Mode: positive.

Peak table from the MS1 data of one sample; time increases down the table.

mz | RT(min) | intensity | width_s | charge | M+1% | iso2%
110.524 | 10.88 | 6.4e0 | 3 | - | - | -
101.966 | 10.88 | 4.2e0 | 5 | - | - | -
100.015 | 10.89 | 8.0e0 | 3 | - | - | -
143.967 | 10.90 | 1.8e1 | 4 | - | - | -
144.992 | 10.90 | 9.1e0 | 6 | - | - | -
153.985 | 10.90 | 6.5e0 | 4 | - | - | -
158.967 | 10.91 | 4.1e1 | 8 | - | - | -
126.970 | 10.91 | 7.0e0 | 4 | - | - | -
185.992 | 10.94 | 9.1e0 | 4 | - | - | -
140.957 | 10.94 | 6.1e0 | 7 | - | - | -
156.991 | 10.95 | 7.1e0 | 5 | - | - | -
487.241 | 10.96 | 1.9e1 | 5 | 1 | 47 | -
111.525 | 10.97 | 2.6e1 | 4 | - | - | -
113.019 | 10.97 | 1.8e1 | 16 | - | - | -
520.276 | 10.97 | 1.2e1 | 6 | - | - | -
110.521 | 10.98 | 6.1e0 | 6 | - | - | -
505.265 | 10.98 | 2.6e1 | 6 | - | - | -
159.971 | 10.98 | 1.0e1 | 5 | - | - | -
145.929 | 10.98 | 9.1e0 | 5 | - | - | -
100.011 | 10.98 | 8.1e0 | 4 | - | - | -
101.010 | 10.98 | 5.1e0 | 4 | - | - | -
112.518 | 10.99 | 1.2e1 | 4 | - | - | -
149.030 | 10.99 | 5.1e0 | 4 | - | - | -
469.234 | 11.00 | 1.1e1 | 5 | - | - | -
128.954 | 11.01 | 2.5e1 | 11 | - | - | -
144.987 | 11.02 | 8.1e0 | 3 | - | - | -
277.220 | 11.03 | 4.3e1 | 4 | - | - | -
139.995 | 11.03 | 3.8e1 | 6 | - | - | -
243.882 | 11.03 | 8.1e0 | 6 | - | - | -
101.509 | 11.03 | 6.2e0 | 8 | - | - | -
184.986 | 11.04 | 2.5e1 | 6 | - | - | -
334.258 | 11.04 | 1.7e1 | 4 | - | - | -
110.523 | 11.04 | 8.8e0 | 5 | - | - | -
157.002 | 11.04 | 6.1e0 | 3 | - | - | -
100.512 | 11.05 | 3.0e1 | 21 | - | - | -
241.890 | 11.05 | 1.6e1 | 4 | - | - | -
112.964 | 11.08 | 1.2e1 | 3 | - | - | -
291.195 | 11.08 | 1.1e1 | 8 | - | - | -
637.193 | 11.08 | 7.1e0 | 5 | - | - | -
256.913 | 11.09 | 5.9e0 | 4 | - | - | -
109.527 | 11.10 | 6.1e0 | 4 | - | - | -
155.003 | 11.11 | 2.8e1 | 5 | - | - | -
140.998 | 11.11 | 1.4e1 | 4 | - | - | -
635.215 | 11.11 | 1.2e1 | 6 | - | - | -
278.230 | 11.11 | 1.1e1 | 7 | - | - | -
479.309 | 11.12 | 2.5e1 | 9 | - | - | -
241.893 | 11.12 | 1.5e1 | 4 | - | - | -
158.965 | 11.13 | 4.4e1 | 3 | - | - | -
128.961 | 11.14 | 2.5e1 | 4 | - | - | -
452.242 | 11.14 | 1.5e1 | 5 | - | - | -
145.954 | 11.15 | 1.3e1 | 4 | - | - | -
159.973 | 11.15 | 9.1e0 | 8 | - | - | -
201.015 | 11.15 | 2.1e1 | 12 | - | - | -
561.273 | 11.15 | 1.3e1 | 4 | - | - | -
288.631 | 11.15 | 5.1e0 | 5 | - | - | -
110.965 | 11.16 | 5.1e0 | 4 | - | - | -
101.081 | 11.17 | 1.2e1 | 5 | - | - | -
125.968 | 11.17 | 5.1e0 | 4 | - | - | -
158.968 | 11.18 | 4.4e1 | 18 | - | - | -
115.967 | 11.18 | 2.3e1 | 8 | - | - | -
130.020 | 11.18 | 6.1e0 | 5 | - | - | -
112.975 | 11.18 | 6.1e0 | 4 | - | - | -
128.955 | 11.19 | 2.7e1 | 5 | - | - | -
142.968 | 11.20 | 9.2e0 | 7 | - | - | -
172.003 | 11.20 | 5.1e0 | 4 | - | - | -
274.859 | 11.20 | 4.2e0 | 5 | - | - | -
100.016 | 11.20 | 9.1e0 | 3 | - | - | -
102.513 | 11.20 | 9.1e0 | 4 | - | - | -
111.973 | 11.20 | 7.5e0 | 3 | - | - | -
522.343 | 11.21 | 4.6e1 | 6 | - | - | -
140.998 | 11.21 | 1.9e1 | 5 | - | - | -
114.972 | 11.21 | 7.8e0 | 3 | - | - | -
138.979 | 11.21 | 7.1e0 | 4 | - | - | -
658.108 | 11.21 | 5.1e0 | 4 | - | - | -
139.993 | 11.22 | 4.2e1 | 19 | - | - | -
186.979 | 11.22 | 2.7e1 | 4 | - | - | -
117.969 | 11.22 | 1.2e1 | 4 | - | - | -
258.893 | 11.22 | 6.4e0 | 4 | - | - | -
634.187 | 11.22 | 5.1e0 | 3 | - | - | -
101.511 | 11.23 | 8.1e0 | 5 | - | - | -
110.022 | 11.24 | 4.4e1 | 64 | - | - | -
154.997 | 11.24 | 2.5e1 | 8 | - | - | -
111.527 | 11.25 | 2.9e1 | 10 | - | - | -
102.095 | 11.26 | 1.4e1 | 3 | - | - | -
334.249 | 11.26 | 2.3e1 | 9 | - | - | -
111.988 | 11.27 | 1.8e1 | 8 | - | - | -
336.265 | 11.27 | 1.0e1 | 6 | - | - | -
107.083 | 11.27 | 6.1e0 | 4 | - | - | -
353.274 | 11.28 | 3.2e1 | 9 | - | - | -
130.974 | 11.28 | 1.6e1 | 3 | - | - | -
497.321 | 11.28 | 8.1e0 | 2 | - | - | -
537.303 | 11.29 | 1.3e1 | 5 | - | - | -
102.508 | 11.29 | 5.1e0 | 3 | - | - | -
146.972 | 11.29 | 4.1e0 | 3 | - | - | -
354.291 | 11.30 | 1.1e1 | 5 | - | - | -
158.007 | 11.30 | 1.0e1 | 8 | - | - | -
165.999 | 11.30 | 7.1e0 | 7 | - | - | -
469.241 | 11.31 | 3.9e1 | 16 | - | - | -
125.971 | 11.31 | 5.1e0 | 5 | - | - | -
355.285 | 11.31 | 5.1e0 | 7 | - | - | -
184.991 | 11.32 | 3.7e1 | 18 | - | - | -
155.000 | 11.32 | 2.6e1 | 4 | - | - | -
117.952 | 11.32 | 1.0e1 | 5 | - | - | -
182.192 | 11.33 | 7.1e0 | 4 | - | - | -
114.979 | 11.34 | 1.0e1 | 4 | - | - | -
101.072 | 11.35 | 1.1e1 | 9 | - | - | -
581.264 | 11.35 | 5.1e0 | 4 | - | - | -
101.969 | 11.35 | 4.5e0 | 4 | - | - | -
128.956 | 11.36 | 2.3e1 | 8 | - | - | -
140.997 | 11.36 | 1.3e1 | 4 | - | - | -
288.638 | 11.36 | 9.2e0 | 4 | - | - | -
101.513 | 11.36 | 7.1e0 | 5 | - | - | -
146.996 | 11.36 | 5.1e0 | 3 | - | - | -
143.963 | 11.37 | 2.3e1 | 9 | - | - | -
460.289 | 11.37 | 9.1e0 | 4 | - | - | -
101.013 | 11.37 | 8.1e0 | 4 | - | - | -
111.523 | 11.37 | 2.9e1 | 47 | - | - | -
489.270 | 11.37 | 1.3e1 | 8 | - | - | -
278.623 | 11.37 | 9.5e0 | 2 | - | - | -
110.525 | 11.37 | 7.1e0 | 7 | - | - | -
201.015 | 11.38 | 1.7e1 | 7 | - | - | -
153.989 | 11.39 | 7.5e0 | 4 | - | - | -
634.200 | 11.40 | 5.1e0 | 3 | - | - | -
335.177 | 11.42 | 8.1e0 | 4 | - | - | -
412.221 | 11.42 | 1.7e1 | 3 | - | - | -
619.266 | 11.42 | 1.4e1 | 5 | - | - | -
240.108 | 11.42 | 1.1e1 | 5 | - | - | -
543.330 | 11.42 | 6.1e0 | 3 | - | - | -
140.995 | 11.43 | 2.1e1 | 5 | - | - | -
596.302 | 11.43 | 1.1e1 | 3 | - | - | -
287.628 | 11.43 | 1.0e1 | 4 | - | - | -
159.989 | 11.43 | 8.1e0 | 4 | - | - | -
144.988 | 11.44 | 1.3e1 | 4 | - | - | -
184.077 | 11.44 | 5.1e0 | 4 | - | - | -
580.284 | 11.45 | 1.9e1 | 4 | - | - | -
112.521 | 11.45 | 1.5e1 | 15 | - | - | -
165.987 | 11.45 | 1.0e1 | 6 | - | - | -
139.996 | 11.46 | 4.3e1 | 4 | - | - | -
143.965 | 11.46 | 2.2e1 | 6 | - | - | -
130.971 | 11.46 | 1.7e1 | 7 | - | - | -
479.308 | 11.47 | 3.7e1 | 3 | - | - | -
537.317 | 11.47 | 2.3e1 | 5 | - | - | -
261.224 | 11.47 | 1.8e1 | 7 | - | - | -
145.961 | 11.47 | 1.7e1 | 13 | - | - | -
288.633 | 11.47 | 9.1e0 | 3 | - | - | -
102.031 | 11.47 | 5.1e0 | 3 | - | - | -
158.965 | 11.48 | 3.3e1 | 2 | - | - | -
113.015 | 11.48 | 1.4e1 | 5 | - | - | -
101.019 | 11.48 | 5.6e0 | 6 | - | - | -
243.211 | 11.48 | 5.1e0 | 3 | - | - | -
286.634 | 11.48 | 5.1e0 | 4 | - | - | -
128.956 | 11.48 | 2.9e1 | 8 | - | - | -
532.345 | 11.48 | 1.3e1 | 3 | - | - | -
182.981 | 11.49 | 3.1e1 | 5 | - | - | -
124.961 | 11.49 | 7.1e0 | 4 | - | - | -
241.896 | 11.51 | 1.4e1 | 3 | - | - | -
185.993 | 11.51 | 1.4e1 | 5 | - | - | -
488.270 | 11.51 | 1.3e1 | 4 | - | - | -
530.252 | 11.51 | 8.6e0 | 3 | - | - | -
184.994 | 11.52 | 3.7e1 | 5 | - | - | -
337.283 | 11.53 | 2.3e1 | 7 | - | - | -
102.093 | 11.53 | 1.3e1 | 8 | - | - | -
100.016 | 11.53 | 1.1e1 | 7 | - | - | -
242.888 | 11.53 | 8.1e0 | 3 | - | - | -
114.020 | 11.53 | 5.1e0 | 5 | - | - | -
169.991 | 11.55 | 1.1e1 | 6 | - | - | -
139.992 | 11.57 | 4.3e1 | 10 | - | - | -
184.989 | 11.57 | 2.3e1 | 4 | - | - | -
144.986 | 11.57 | 1.0e1 | 7 | - | - | -
357.285 | 11.57 | 7.1e0 | 4 | - | - | -
178.993 | 11.57 | 7.1e0 | 6 | - | - | -
102.130 | 11.57 | 4.6e0 | 6 | - | - | -
469.244 | 11.58 | 3.2e1 | 5 | - | - | -
154.997 | 11.58 | 2.6e1 | 7 | - | - | -
138.978 | 11.58 | 9.1e0 | 3 | - | - | -
139.026 | 11.58 | 7.1e0 | 3 | - | - | -
114.979 | 11.58 | 5.1e0 | 4 | - | - | -
333.254 | 11.59 | 2.6e1 | 6 | - | - | -
111.984 | 11.59 | 1.2e1 | 5 | - | - | -
561.174 | 11.59 | 8.1e0 | 4 | - | - | -
112.970 | 11.59 | 8.1e0 | 12 | - | - | -
353.280 | 11.59 | 4.4e1 | 12 | - | - | -
125.970 | 11.59 | 8.1e0 | 5 | - | - | -
245.896 | 11.59 | 6.1e0 | 3 | - | - | -
102.509 | 11.59 | 4.1e0 | 3 | - | - | -
158.963 | 11.60 | 3.2e1 | 4 | - | - | -
144.993 | 11.60 | 9.1e0 | 3 | - | - | -
101.014 | 11.61 | 5.1e0 | 11 | - | - | -
182.982 | 11.62 | 3.4e1 | 4 | - | - | -
130.971 | 11.62 | 1.5e1 | 12 | - | - | -
452.240 | 11.63 | 1.2e1 | 5 | - | - | -
140.952 | 11.63 | 6.4e0 | 4 | - | - | -
521.857 | 11.63 | 6.1e0 | 5 | - | - | -
156.987 | 11.64 | 1.7e1 | 5 | - | - | -
412.216 | 11.64 | 1.0e1 | 6 | - | - | -
110.021 | 11.64 | 3.3e1 | 10 | - | - | -
117.963 | 11.66 | 1.1e1 | 4 | - | - | -
569.238 | 11.67 | 6.1e0 | 5 | - | - | -
117.971 | 11.68 | 9.1e0 | 5 | - | - | -
115.971 | 11.69 | 2.5e1 | 17 | - | - | -
